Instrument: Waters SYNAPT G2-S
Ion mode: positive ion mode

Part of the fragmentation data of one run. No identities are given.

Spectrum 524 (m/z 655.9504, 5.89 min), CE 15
{"data": [
  {"mz": 140.0803, "intensity": 77},
  {"mz": 273.0543, "intensity": 67},
  {"mz": 297.1530, "intensity": 75},
  {"mz": 339.1725, "intensity": 67},
  {"mz": 341.1455, "intensity": 84},
  {"mz": 341.2202, "intensity": 67},
  {"mz": 347.3022, "intensity": 83},
  {"mz": 367.1420, "intensity": 90},
  {"mz": 384.1426, "intensity": 88},
  {"mz": 387.1527, "intensity": 66},
  {"mz": 401.1682, "intensity": 65},
  {"mz": 402.1099, "intensity": 64},
  {"mz": 443.1991, "intensity": 74},
  {"mz": 458.3091, "intensity": 100},
  {"mz": 463.1817, "intensity": 77},
  {"mz": 510.1107, "intensity": 67},
  {"mz": 529.3442, "intensity": 86},
  {"mz": 538.6714, "intensity": 67},
  {"mz": 550.6557, "intensity": 71},
  {"mz": 563.3653, "intensity": 81},
  {"mz": 587.2361, "intensity": 64},
  {"mz": 596.3136, "intensity": 68}
]}

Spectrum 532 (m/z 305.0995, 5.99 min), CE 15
{"data": [
  {"mz": 109.0681, "intensity": 95},
  {"mz": 120.0799, "intensity": 58},
  {"mz": 120.0861, "intensity": 56},
  {"mz": 121.1021, "intensity": 82},
  {"mz": 129.0674, "intensity": 80},
  {"mz": 135.0398, "intensity": 52},
  {"mz": 140.8967, "intensity": 95},
  {"mz": 144.0242, "intensity": 89},
  {"mz": 152.0556, "intensity": 59},
  {"mz": 152.0623, "intensity": 72},
  {"mz": 180.0970, "intensity": 88},
  {"mz": 180.1030, "intensity": 100},
  {"mz": 193.0847, "intensity": 49},
  {"mz": 198.0689, "intensity": 54},
  {"mz": 219.0885, "intensity": 80},
  {"mz": 221.0975, "intensity": 56},
  {"mz": 245.1658, "intensity": 68},
  {"mz": 245.2719, "intensity": 50},
  {"mz": 256.0171, "intensity": 76},
  {"mz": 278.1074, "intensity": 74},
  {"mz": 287.1650, "intensity": 58},
  {"mz": 290.2094, "intensity": 50}
]}

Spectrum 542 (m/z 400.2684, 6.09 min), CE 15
{"data": [
  {"mz": 108.0831, "intensity": 34},
  {"mz": 119.0865, "intensity": 43},
  {"mz": 121.1002, "intensity": 70},
  {"mz": 136.0036, "intensity": 34},
  {"mz": 144.0994, "intensity": 43},
  {"mz": 148.1138, "intensity": 27},
  {"mz": 151.0389, "intensity": 52},
  {"mz": 161.1288, "intensity": 28},
  {"mz": 175.0234, "intensity": 27},
  {"mz": 190.0770, "intensity": 100},
  {"mz": 198.9291, "intensity": 34},
  {"mz": 221.0825, "intensity": 34},
  {"mz": 221.1579, "intensity": 31},
  {"mz": 248.1019, "intensity": 27},
  {"mz": 249.0444, "intensity": 28},
  {"mz": 272.0614, "intensity": 27},
  {"mz": 273.1117, "intensity": 37},
  {"mz": 285.0456, "intensity": 45},
  {"mz": 313.0908, "intensity": 44},
  {"mz": 320.1232, "intensity": 52},
  {"mz": 321.1187, "intensity": 70},
  {"mz": 400.2725, "intensity": 50}
]}

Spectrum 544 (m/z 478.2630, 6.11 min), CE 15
{"data": [
  {"mz": 116.0595, "intensity": 12},
  {"mz": 152.1057, "intensity": 14},
  {"mz": 166.0171, "intensity": 15},
  {"mz": 182.9973, "intensity": 14},
  {"mz": 196.9078, "intensity": 17},
  {"mz": 201.0531, "intensity": 22},
  {"mz": 204.0924, "intensity": 13},
  {"mz": 207.0346, "intensity": 13},
  {"mz": 241.0755, "intensity": 17},
  {"mz": 242.0981, "intensity": 14},
  {"mz": 271.0277, "intensity": 14},
  {"mz": 276.1538, "intensity": 14},
  {"mz": 285.1465, "intensity": 35},
  {"mz": 301.1410, "intensity": 17},
  {"mz": 302.1013, "intensity": 12},
  {"mz": 302.1424, "intensity": 30},
  {"mz": 302.1725, "intensity": 13},
  {"mz": 302.2312, "intensity": 100},
  {"mz": 303.1201, "intensity": 19},
  {"mz": 303.1572, "intensity": 45},
  {"mz": 305.1725, "intensity": 25},
  {"mz": 478.2650, "intensity": 24}
]}

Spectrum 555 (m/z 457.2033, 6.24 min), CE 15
{"data": [
  {"mz": 119.0859, "intensity": 5},
  {"mz": 143.0506, "intensity": 7},
  {"mz": 159.0403, "intensity": 6},
  {"mz": 173.0614, "intensity": 6},
  {"mz": 201.0514, "intensity": 4},
  {"mz": 201.0593, "intensity": 11},
  {"mz": 202.0573, "intensity": 5},
  {"mz": 202.0847, "intensity": 4},
  {"mz": 205.0456, "intensity": 4},
  {"mz": 266.0639, "intensity": 3},
  {"mz": 281.1721, "intensity": 100},
  {"mz": 282.1727, "intensity": 14},
  {"mz": 282.1810, "intensity": 6},
  {"mz": 283.1306, "intensity": 6},
  {"mz": 283.1526, "intensity": 3},
  {"mz": 283.1820, "intensity": 4},
  {"mz": 283.1917, "intensity": 3},
  {"mz": 292.7157, "intensity": 10},
  {"mz": 347.9276, "intensity": 5},
  {"mz": 353.2638, "intensity": 4},
  {"mz": 373.1240, "intensity": 4},
  {"mz": 457.2044, "intensity": 15}
]}

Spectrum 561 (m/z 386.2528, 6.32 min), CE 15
{"data": [
  {"mz": 120.0443, "intensity": 83},
  {"mz": 145.0662, "intensity": 80},
  {"mz": 147.1128, "intensity": 51},
  {"mz": 156.0834, "intensity": 47},
  {"mz": 165.0902, "intensity": 90},
  {"mz": 171.0833, "intensity": 51},
  {"mz": 175.0042, "intensity": 69},
  {"mz": 178.1339, "intensity": 49},
  {"mz": 193.0549, "intensity": 59},
  {"mz": 196.1360, "intensity": 73},
  {"mz": 201.1270, "intensity": 47},
  {"mz": 207.1358, "intensity": 100},
  {"mz": 210.0792, "intensity": 76},
  {"mz": 211.0725, "intensity": 86},
  {"mz": 213.0572, "intensity": 54},
  {"mz": 231.9800, "intensity": 61},
  {"mz": 237.0992, "intensity": 56},
  {"mz": 243.0931, "intensity": 95},
  {"mz": 275.1206, "intensity": 58},
  {"mz": 292.1104, "intensity": 66},
  {"mz": 326.0767, "intensity": 49},
  {"mz": 348.1398, "intensity": 47}
]}

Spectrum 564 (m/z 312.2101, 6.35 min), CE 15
{"data": [
  {"mz": 105.0941, "intensity": 57},
  {"mz": 107.9673, "intensity": 97},
  {"mz": 110.0982, "intensity": 51},
  {"mz": 119.9394, "intensity": 54},
  {"mz": 120.8356, "intensity": 59},
  {"mz": 133.9534, "intensity": 58},
  {"mz": 134.0662, "intensity": 53},
  {"mz": 139.8450, "intensity": 59},
  {"mz": 142.8715, "intensity": 60},
  {"mz": 144.1009, "intensity": 80},
  {"mz": 149.0889, "intensity": 54},
  {"mz": 156.0206, "intensity": 58},
  {"mz": 166.1780, "intensity": 54},
  {"mz": 166.8800, "intensity": 82},
  {"mz": 172.8387, "intensity": 61},
  {"mz": 178.2301, "intensity": 55},
  {"mz": 192.9998, "intensity": 62},
  {"mz": 196.1421, "intensity": 83},
  {"mz": 250.7266, "intensity": 51},
  {"mz": 267.9570, "intensity": 100},
  {"mz": 293.2966, "intensity": 53},
  {"mz": 298.1923, "intensity": 77}
]}

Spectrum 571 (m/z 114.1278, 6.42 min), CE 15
{"data": [
  {"mz": 104.3318, "intensity": 100},
  {"mz": 104.3734, "intensity": 4}
]}

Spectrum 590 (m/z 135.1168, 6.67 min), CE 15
{"data": [
  {"mz": 105.0712, "intensity": 100}
]}

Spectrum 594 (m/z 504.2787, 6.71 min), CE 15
{"data": [
  {"mz": 109.1032, "intensity": 2},
  {"mz": 141.0155, "intensity": 3},
  {"mz": 167.1469, "intensity": 2},
  {"mz": 175.0525, "intensity": 2},
  {"mz": 201.0105, "intensity": 2},
  {"mz": 207.0448, "intensity": 2},
  {"mz": 225.0793, "intensity": 4},
  {"mz": 265.2729, "intensity": 2},
  {"mz": 269.1801, "intensity": 6},
  {"mz": 327.1440, "intensity": 4},
  {"mz": 328.1873, "intensity": 13},
  {"mz": 329.1716, "intensity": 100},
  {"mz": 330.1774, "intensity": 15},
  {"mz": 330.2042, "intensity": 4},
  {"mz": 504.2784, "intensity": 52}
]}

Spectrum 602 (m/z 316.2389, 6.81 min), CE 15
{"data": [
  {"mz": 105.0692, "intensity": 74},
  {"mz": 115.0568, "intensity": 69},
  {"mz": 119.0850, "intensity": 55},
  {"mz": 129.0741, "intensity": 54},
  {"mz": 130.0715, "intensity": 49},
  {"mz": 131.0853, "intensity": 66},
  {"mz": 133.0620, "intensity": 64},
  {"mz": 135.0780, "intensity": 61},
  {"mz": 137.0599, "intensity": 74},
  {"mz": 137.0939, "intensity": 52},
  {"mz": 141.0176, "intensity": 51},
  {"mz": 143.0858, "intensity": 62},
  {"mz": 144.1036, "intensity": 56},
  {"mz": 163.1107, "intensity": 54},
  {"mz": 177.0908, "intensity": 69},
  {"mz": 208.1348, "intensity": 52},
  {"mz": 209.1293, "intensity": 54},
  {"mz": 210.0892, "intensity": 56},
  {"mz": 212.1329, "intensity": 84},
  {"mz": 239.1818, "intensity": 64},
  {"mz": 242.1144, "intensity": 72},
  {"mz": 271.1320, "intensity": 100}
]}

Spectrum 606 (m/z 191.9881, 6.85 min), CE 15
{"data": [
  {"mz": 100.9959, "intensity": 31},
  {"mz": 107.0477, "intensity": 70},
  {"mz": 111.0033, "intensity": 21},
  {"mz": 111.0548, "intensity": 26},
  {"mz": 112.0034, "intensity": 35},
  {"mz": 112.9956, "intensity": 31},
  {"mz": 117.0674, "intensity": 39},
  {"mz": 123.0461, "intensity": 39},
  {"mz": 125.0539, "intensity": 27},
  {"mz": 129.0066, "intensity": 32},
  {"mz": 133.1723, "intensity": 46},
  {"mz": 135.0432, "intensity": 23},
  {"mz": 135.0835, "intensity": 21},
  {"mz": 136.0775, "intensity": 31},
  {"mz": 137.0587, "intensity": 21},
  {"mz": 144.0406, "intensity": 48},
  {"mz": 151.0540, "intensity": 75},
  {"mz": 167.0749, "intensity": 34},
  {"mz": 167.0860, "intensity": 100},
  {"mz": 178.0666, "intensity": 54},
  {"mz": 184.0718, "intensity": 31},
  {"mz": 189.0614, "intensity": 20}
]}
